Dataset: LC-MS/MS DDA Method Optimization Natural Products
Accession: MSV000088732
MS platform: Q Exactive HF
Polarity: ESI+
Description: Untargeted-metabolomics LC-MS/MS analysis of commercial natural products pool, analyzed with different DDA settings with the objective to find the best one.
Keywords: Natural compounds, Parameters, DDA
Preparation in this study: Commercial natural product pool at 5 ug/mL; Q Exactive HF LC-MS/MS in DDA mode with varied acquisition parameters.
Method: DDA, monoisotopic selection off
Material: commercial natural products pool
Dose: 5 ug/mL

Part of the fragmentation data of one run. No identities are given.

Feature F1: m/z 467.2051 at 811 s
357.0784	999
356.0834	233
313.0873	626
312.0925	189
303.3225	139
244.9509	505
243.9573	104
242.9545	196
200.9599	936
199.9677	160
198.9649	489
129.9876	287
90.9771	190
62.9824	700

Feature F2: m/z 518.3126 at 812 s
333.0985	213
315.0856	46
220.9729	999
202.9622	831
74.0971	381
71.0861	63
57.0706	88

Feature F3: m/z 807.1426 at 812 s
467.2049	999
355.0798	207
311.0899	108
242.9543	73
198.9648	157

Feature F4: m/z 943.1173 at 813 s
467.2052	999
355.0792	172
311.0898	85
242.9551	63
198.9645	111

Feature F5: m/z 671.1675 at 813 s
468.2083	999
467.2032	148
356.0822	174
355.0791	159
312.0923	50
311.0903	100
242.9549	120
198.9648	257
62.9824	49

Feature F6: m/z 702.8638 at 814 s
362.9267	58
226.9516	999
158.9642	594
90.9771	679

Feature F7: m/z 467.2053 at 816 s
467.2051	999
355.0800	698
311.0899	454
303.3302	46
242.9547	391
224.9444	38
198.9650	811
62.9824	330
51.9105	37

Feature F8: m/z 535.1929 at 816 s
467.2051	999
467.1308	62
399.1816	80
355.0801	381
311.0904	227
303.3293	149
252.8817	43
242.9550	214
198.9652	414
62.9824	105

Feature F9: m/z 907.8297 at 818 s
509.3235	41
430.9129	61
363.9302	110
362.9248	152
294.9398	41
227.9550	273
226.9515	999
159.9988	55
159.9676	76
158.9644	541
90.9773	563

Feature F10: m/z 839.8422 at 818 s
430.9110	61
363.9286	74
362.9253	123
295.9768	48
294.9397	47
227.9551	312
226.9517	999
206.0839	41
189.1508	40
159.9984	87
159.9672	134
158.9642	631
91.9806	51
90.9772	629

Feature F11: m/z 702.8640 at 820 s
362.9265	50
226.9516	999
158.9642	596
90.9772	666

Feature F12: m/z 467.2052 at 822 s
467.2043	999
355.0791	715
311.0903	493
303.3393	100
303.3033	61
302.8113	44
242.9549	418
198.9649	913
118.0071	52
85.9062	43
74.0969	56
62.9825	313

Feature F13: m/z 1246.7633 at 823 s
566.8898	63
498.9011	89
430.9142	328
362.9262	259
294.9387	51
226.9516	999
217.0017	44
158.9642	338
90.9772	210

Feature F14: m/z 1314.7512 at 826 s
566.8894	87
498.9018	123
430.9141	352
362.9262	323
294.9371	57
226.9516	999
158.9641	333
90.9772	174

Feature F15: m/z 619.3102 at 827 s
619.3082	999
539.3522	18
499.3602	202
303.3290	55
290.7613	16
232.7565	14
210.9967	19
154.8186	17
142.9384	33
94.0547	14
62.9364	14

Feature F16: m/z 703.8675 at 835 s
691.5325	41
362.9253	45
303.3376	123
294.9368	40
227.9548	379
226.9516	999
193.7935	47
159.9986	130
159.9680	170
158.9642	730
91.9807	70
90.9771	878

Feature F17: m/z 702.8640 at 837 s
362.9263	50
226.9515	999
158.9642	626
90.9772	721

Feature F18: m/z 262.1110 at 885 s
239.0950	999
221.0850	61
217.8844	176
91.0579	636
73.0474	500

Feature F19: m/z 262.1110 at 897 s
239.0949	999
223.0637	40
221.0844	88
91.0579	555
73.0475	475

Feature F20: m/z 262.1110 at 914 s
239.0953	999
221.0848	131
219.9304	87
91.0580	565
73.0475	465

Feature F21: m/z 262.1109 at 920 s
239.1231	42
239.0950	999
221.0848	116
218.0099	121
91.0579	480
73.0474	479

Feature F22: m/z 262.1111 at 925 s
239.0948	999
221.0849	112
217.8989	97
217.8735	42
91.0579	558
73.0475	468

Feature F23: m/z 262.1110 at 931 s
239.0950	999
221.0848	103
91.0579	494
73.0475	459

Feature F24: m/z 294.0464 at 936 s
294.0451	202
287.0238	96
285.0099	386
284.0252	125
271.9247	68
271.0310	300
269.0146	999
268.9823	79
266.0144	112
185.1379	63
172.0806	66
128.9363	61
126.8813	61

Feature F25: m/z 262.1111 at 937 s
239.0951	999
221.0850	106
116.0529	47
91.0580	513
73.0475	469

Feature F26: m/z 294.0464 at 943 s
294.0475	175
285.0092	421
284.0258	188
271.0300	333
269.0146	999
268.9818	114
252.9841	83
221.1410	73

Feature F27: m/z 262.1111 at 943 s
239.0950	999
239.0668	40
221.0847	96
91.0579	522
73.0475	526

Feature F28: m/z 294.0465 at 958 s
294.0466	318
285.0104	420
284.0248	200
283.0302	80
271.0298	346
270.9963	117
269.0149	999
268.9821	131
266.9991	125
266.0134	70
221.1402	122
175.8135	64
